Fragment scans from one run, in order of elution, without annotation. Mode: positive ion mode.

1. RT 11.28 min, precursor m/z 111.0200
78.9952|21% 84.9960|21% 88.0049|42% 89.0037|31% 91.0059|28% 96.0047|17% 97.0092|80% 100.0117|91%
106.0146|100% 109.0150|85%

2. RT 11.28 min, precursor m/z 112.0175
78.9998|9% 83.9735|7% 88.0078|8% 89.0038|7% 97.0099|100% 97.9891|9% 98.0054|27% 99.0771|7%
100.0099|32% 106.0134|28% 107.0123|10% 109.0199|50% 110.0146|11%

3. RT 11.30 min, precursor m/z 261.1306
80.9478|6% 119.9555|6% 158.9993|9% 192.8774|8% 203.0430|9% 203.1146|4% 217.8892|9% 254.8907|4%
256.8868|4% 259.0959|8% 261.1312|100%

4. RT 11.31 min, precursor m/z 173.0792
130.0584|15% 131.0597|7% 133.9292|5% 173.0796|100%

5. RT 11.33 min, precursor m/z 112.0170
78.9900|9% 87.9670|19% 88.0026|74% 89.0007|15% 96.9933|12% 97.0102|93% 98.0056|66% 100.0103|79%
101.9468|9% 106.0171|100% 109.0191|34%

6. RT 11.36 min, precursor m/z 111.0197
88.0035|66% 93.9133|17% 97.0096|61% 98.0054|16% 100.0135|56% 105.0123|18% 106.0145|100% 107.0092|29%
109.0164|17% 111.0191|17%

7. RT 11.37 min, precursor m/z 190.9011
107.9657|45% 119.0489|100% 120.0550|34% 122.9444|20% 138.0765|44% 146.0624|23% 150.0759|38% 163.0840|38%

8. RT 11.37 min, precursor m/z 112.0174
78.9977|18% 79.9963|9% 88.0042|69% 97.0094|100% 97.9911|12% 98.0101|11% 100.0098|21% 101.0073|16%
106.0142|90% 107.0134|14% 109.0187|11% 110.0104|17%

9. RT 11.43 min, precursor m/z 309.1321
80.9454|29% 140.9021|8% 140.9719|9% 142.9108|20% 149.0231|6% 178.0544|9% 182.8903|12% 184.8841|10%
187.0779|12% 190.0155|7% 223.1194|12% 223.2103|10% 226.9463|8% 252.8765|10% 274.0941|21% 307.2540|7%
309.1296|100%

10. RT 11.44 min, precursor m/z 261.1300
80.9478|6% 136.0842|7% 166.0814|9% 215.8866|6% 230.8731|11% 239.9915|7% 245.0930|9% 261.1318|100%

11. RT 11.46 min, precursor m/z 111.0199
79.0003|21% 88.0024|39% 97.0085|100% 99.9169|17% 100.0129|41% 101.9497|9% 106.0130|19% 107.0113|16%
109.0165|66%

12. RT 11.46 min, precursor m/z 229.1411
90.9694|5% 119.9821|11% 132.9584|7% 145.9514|7% 182.8972|17% 194.0837|6% 213.1162|4% 229.1409|100%

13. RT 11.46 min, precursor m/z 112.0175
88.0037|33% 89.0011|29% 92.9492|11% 92.9696|10% 97.0087|100% 98.0063|65% 100.0097|19% 106.0147|34%
107.0140|29% 109.0167|22% 110.0198|20%

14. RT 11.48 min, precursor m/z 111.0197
88.0035|83% 88.9993|17% 97.0081|100% 106.0103|21% 107.0143|16% 109.0201|17%

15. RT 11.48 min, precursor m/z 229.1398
90.9752|7% 119.9714|9% 130.0498|7% 144.9890|7% 145.9553|18% 149.0718|5% 181.9822|7% 184.8868|5%
186.9652|7% 189.1138|6% 229.1395|100%

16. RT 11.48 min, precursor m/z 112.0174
88.0039|51% 88.9961|12% 91.0050|9% 97.0098|100% 100.0138|17% 106.0136|55% 107.0110|28% 109.0211|26%

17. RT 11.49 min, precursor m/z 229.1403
83.0529|7% 90.9757|5% 108.0425|4% 119.9755|8% 148.0878|6% 161.0216|10% 170.0994|6% 186.9756|7%
188.9129|5% 229.1430|100%

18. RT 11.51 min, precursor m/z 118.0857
76.9312|20% 118.0842|100%

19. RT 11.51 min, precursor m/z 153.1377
110.0723|7% 153.1378|100%

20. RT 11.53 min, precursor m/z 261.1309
80.9464|10% 90.9771|13% 203.1085|11% 221.1903|9% 245.0688|5% 251.9140|7% 256.8930|12% 261.1325|100%

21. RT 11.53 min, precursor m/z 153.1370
111.0872|6% 115.9310|5% 124.0840|4% 135.9266|8% 153.1374|100%

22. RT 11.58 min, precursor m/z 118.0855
116.9533|8% 116.9679|11% 117.0707|6% 117.9594|5% 117.9750|5% 118.0844|100%

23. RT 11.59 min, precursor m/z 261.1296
179.0954|6% 184.0365|8% 184.8864|4% 220.8683|6% 227.0564|7% 246.8963|6% 253.9103|9% 261.1302|100%

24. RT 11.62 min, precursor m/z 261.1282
90.9752|17% 134.9973|7% 161.0963|10% 189.0963|10% 193.0850|6% 220.8449|8% 220.8712|9% 233.8981|7%
238.8721|8% 239.9918|6% 243.8775|9% 244.1150|5% 251.9153|5% 261.1276|100%

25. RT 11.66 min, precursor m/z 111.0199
88.0042|91% 89.0019|52% 97.0098|100% 98.0080|29% 99.0126|25% 106.0143|92% 107.0123|21% 108.9240|16%
109.0187|33% 111.0203|32%

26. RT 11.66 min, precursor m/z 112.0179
88.0027|27% 90.0008|17% 97.0082|100% 97.9883|17% 98.0077|16% 100.0103|25% 106.0115|80% 109.0191|31%
110.0143|15%

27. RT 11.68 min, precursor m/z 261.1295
80.9488|7% 117.9549|7% 136.9909|11% 161.0972|5% 170.9945|7% 173.1087|12% 176.1045|9% 184.8805|6%
202.0593|10% 216.0703|10% 218.1232|7% 218.9715|11% 228.8917|7% 230.8523|8% 259.1140|9% 261.1306|100%

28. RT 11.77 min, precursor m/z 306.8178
80.9457|39% 90.9772|15% 107.9671|11% 116.0700|8% 138.9032|6% 140.9033|21% 149.0194|14% 185.8905|11%
211.8150|8% 213.0562|6% 238.9106|6% 240.9013|7% 289.0595|10% 305.0693|15% 305.1527|100% 305.2991|23%

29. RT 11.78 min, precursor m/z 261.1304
133.9697|4% 194.0101|4% 200.8563|4% 203.0943|5% 219.0984|5% 235.8847|5% 243.1485|4% 261.1302|100%

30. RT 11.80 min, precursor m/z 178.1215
80.9453|9% 82.9398|9% 119.0495|35% 121.1037|8% 133.0750|10% 134.0993|8% 135.9246|9% 136.9215|11%
155.9287|6% 158.9527|12% 178.1240|100%

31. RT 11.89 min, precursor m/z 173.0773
130.0557|14% 143.9550|5% 154.0633|12% 158.0725|10% 169.9519|6% 173.0768|100%

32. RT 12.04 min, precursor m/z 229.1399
80.9455|5% 119.9734|9% 121.9741|3% 143.9780|3% 145.9530|5% 146.9538|5% 159.0640|5% 163.9584|4%
188.9863|4% 189.1013|4% 204.9918|13% 229.1412|100%

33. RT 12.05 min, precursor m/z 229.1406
112.0521|4% 119.9762|18% 120.9747|3% 145.9584|7% 149.0719|3% 150.0682|5% 155.9700|3% 163.9635|12%
173.1106|6% 181.9775|4% 185.8835|5% 186.9867|3% 189.1134|6% 198.1896|6% 200.9765|3% 211.1274|5%
229.1412|100%

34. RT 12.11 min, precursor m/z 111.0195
88.0076|15% 97.0081|100% 98.0083|17% 98.0908|15% 100.0133|34% 106.0134|71% 109.0200|36%

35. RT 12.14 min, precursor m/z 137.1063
117.9586|11% 137.1064|100%

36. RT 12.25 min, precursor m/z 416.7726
80.9471|100% 82.9422|9% 90.9783|12% 107.9605|10% 164.9220|9% 180.8708|9% 190.9020|52% 191.8782|12%
191.9075|15% 207.1354|11% 218.9196|10% 222.1488|14% 229.0487|12% 248.8958|11% 287.9698|11% 337.6630|14%
338.9962|9% 357.1432|10% 369.7928|12% 370.7970|12% 387.0343|11% 414.3205|31%

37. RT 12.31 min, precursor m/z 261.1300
90.9681|13% 164.1070|6% 172.9982|11% 186.8917|12% 228.8776|10% 259.1059|6% 261.1313|100%

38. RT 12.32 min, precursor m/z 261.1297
90.9742|9% 153.8790|6% 154.0482|4% 160.0617|4% 194.0107|4% 204.1378|8% 212.0177|3% 219.0758|4%
221.1138|3% 261.1302|100%

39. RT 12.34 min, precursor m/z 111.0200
88.0038|28% 97.0094|100% 100.0118|41% 106.0145|29%

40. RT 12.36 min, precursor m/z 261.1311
80.9467|12% 90.9760|16% 139.8561|9% 145.1011|6% 161.1048|7% 173.0948|9% 190.9798|9% 195.0599|5%
242.0970|8% 256.0152|6% 261.1320|100%

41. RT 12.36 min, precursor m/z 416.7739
80.9474|100% 82.9429|22% 124.9330|9% 132.9866|9% 163.9108|9% 170.0298|7% 190.9018|19% 227.2334|9%
242.8529|15% 243.9381|9% 244.8537|9% 248.9831|11% 250.8434|12% 252.0835|8% 254.8267|9% 273.9966|11%
281.0673|9% 284.8077|10% 338.0155|8% 348.9927|9% 355.8044|9% 377.0032|9%

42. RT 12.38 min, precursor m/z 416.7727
80.9461|100% 82.9439|13% 84.9083|7% 90.9734|16% 101.0713|11% 108.0552|10% 147.0103|10% 190.8972|8%
219.0578|7% 247.8845|6% 248.8612|14% 250.8650|8% 274.0535|9% 288.9460|10% 290.9390|7% 297.1213|6%
326.0303|8% 352.8905|9% 368.7868|7% 368.9443|6% 414.2890|8% 414.3332|6%

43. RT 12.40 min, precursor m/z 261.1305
90.9761|4% 167.0754|5% 182.9016|6% 192.9532|6% 227.0473|5% 234.9007|4% 243.8935|4% 256.8856|10%
261.1291|100%

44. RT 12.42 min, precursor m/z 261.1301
90.9707|10% 109.0765|9% 134.9981|10% 136.1116|9% 178.9904|9% 185.0392|10% 203.0569|8% 212.8809|4%
230.8882|6% 238.0047|13% 245.0929|11% 261.1293|100%

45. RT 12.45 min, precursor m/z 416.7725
80.9462|100% 82.9445|10% 90.9747|14% 96.9200|8% 135.0041|8% 139.0493|9% 156.9903|11% 163.0789|12%
184.8841|9% 190.9054|13% 208.9132|7% 210.8925|9% 226.9586|7% 242.8477|9% 244.0808|10% 244.8398|11%
247.9709|9% 251.9391|10% 278.8226|7% 299.0385|7% 304.0365|13% 414.2608|11%

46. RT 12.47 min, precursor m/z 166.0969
80.9452|7% 82.9439|10% 107.0616|14% 119.9558|9% 121.9677|5% 124.0845|44% 125.0799|10% 125.1107|8%
125.8725|5% 133.0878|8% 146.9171|6% 149.0759|5% 162.1049|8% 166.0989|100%

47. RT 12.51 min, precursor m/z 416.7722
80.9461|100% 82.9434|24% 90.9742|10% 178.9776|11% 184.8890|27% 188.0592|13% 189.0104|8% 190.8893|11%
191.9007|14% 206.8956|8% 209.9802|11% 211.8878|11% 213.1429|9% 217.1043|13% 226.9497|23% 247.0900|14%
247.8878|9% 248.9173|13% 288.8219|10% 290.9671|8% 357.1406|12% 374.9640|10%

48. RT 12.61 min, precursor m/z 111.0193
87.9400|59% 88.0031|100% 91.0083|42% 97.0091|83%

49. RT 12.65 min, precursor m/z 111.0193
88.0051|21% 97.0087|100% 101.0088|20% 106.0148|37% 109.0184|47% 111.0208|26%

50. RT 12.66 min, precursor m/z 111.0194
88.0028|59% 100.0131|18% 100.1302|19% 106.0137|100% 109.0200|29%

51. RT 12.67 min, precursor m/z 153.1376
88.0748|9% 94.0681|8% 95.0881|5% 116.9706|10% 119.0851|11% 136.0773|10% 153.1364|100%

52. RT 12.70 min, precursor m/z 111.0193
84.9157|29% 88.0006|8% 92.9925|24% 97.0089|100% 106.0129|49% 107.0098|27%

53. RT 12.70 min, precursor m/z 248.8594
80.9446|39% 82.9506|12% 87.9719|9% 107.9580|8% 124.0861|100% 125.0842|13% 137.1089|13% 137.9597|10%
148.0829|10% 164.0905|21% 191.1363|8% 206.8920|10% 208.1145|11% 231.9908|14%

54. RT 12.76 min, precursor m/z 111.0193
88.0036|42% 88.9996|43% 96.9918|58% 97.0093|46% 98.9631|22% 106.0134|100% 107.0105|43% 109.0236|49%

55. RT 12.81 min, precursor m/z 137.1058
96.0820|13% 120.0412|12% 137.1054|100%

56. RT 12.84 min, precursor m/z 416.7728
80.9474|100% 82.9455|30% 90.9751|14% 135.0053|19% 184.0529|11% 184.8872|21% 188.9105|10% 190.9018|9%
218.9210|15% 235.0368|12% 248.8618|8% 249.8621|10% 254.0794|8% 268.8375|8% 278.9100|9% 288.9444|8%
346.8669|10% 354.9792|18% 361.1535|12% 370.7789|9% 391.7769|8% 415.2445|28%

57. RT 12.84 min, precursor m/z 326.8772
80.9479|17% 82.9431|15% 90.9762|100% 132.9874|10% 134.9978|12% 158.9633|55% 159.9644|11% 184.8773|10%
205.8757|10% 207.1234|16% 210.0693|9% 216.9252|9% 230.8781|9% 235.9071|10% 245.8809|11% 261.8954|31%
279.9050|15% 286.9073|9% 286.9891|11% 287.1623|12% 325.1632|13% 325.2720|13%

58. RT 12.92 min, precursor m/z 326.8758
90.9736|82% 116.9755|28% 140.9056|20% 146.9577|13% 158.9627|100% 190.9083|22% 208.8915|17% 215.0177|15%
216.9243|24% 242.9539|16% 243.8775|22% 245.8765|24% 261.8911|16% 263.8940|14% 267.0613|33% 279.8995|42%
281.9027|29% 284.9084|20% 286.8983|14% 287.8944|14% 325.1693|15% 325.2340|14%

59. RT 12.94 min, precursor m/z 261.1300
80.9479|12% 82.9426|10% 90.9759|24% 93.0708|8% 116.9736|4% 142.0762|7% 175.9516|6% 177.0899|8%
180.9830|5% 210.8943|6% 212.1828|8% 218.1170|4% 219.0934|8% 220.8663|7% 233.0404|7% 233.8957|5%
237.9970|4% 261.1313|100%

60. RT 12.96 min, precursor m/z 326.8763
80.9482|7% 90.9758|100% 120.9843|6% 150.9532|7% 158.9628|48% 189.0465|6% 190.0792|8% 208.9115|8%
211.8818|6% 216.9186|7% 220.8709|7% 230.8741|7% 233.8982|7% 245.8777|8% 249.9056|10% 267.1680|12%
279.8419|6% 279.8830|6% 280.9085|11% 284.9113|9% 302.9156|9% 304.9136|7%

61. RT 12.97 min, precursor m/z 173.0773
130.0625|14% 134.9930|4% 173.0783|100%

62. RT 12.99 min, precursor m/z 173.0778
130.0603|15% 173.0781|100%

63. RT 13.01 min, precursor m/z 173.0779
130.0583|15% 173.0783|100%

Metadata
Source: Mus musculus
Instrument: maXis
This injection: health: autism spectrum disorder model
Data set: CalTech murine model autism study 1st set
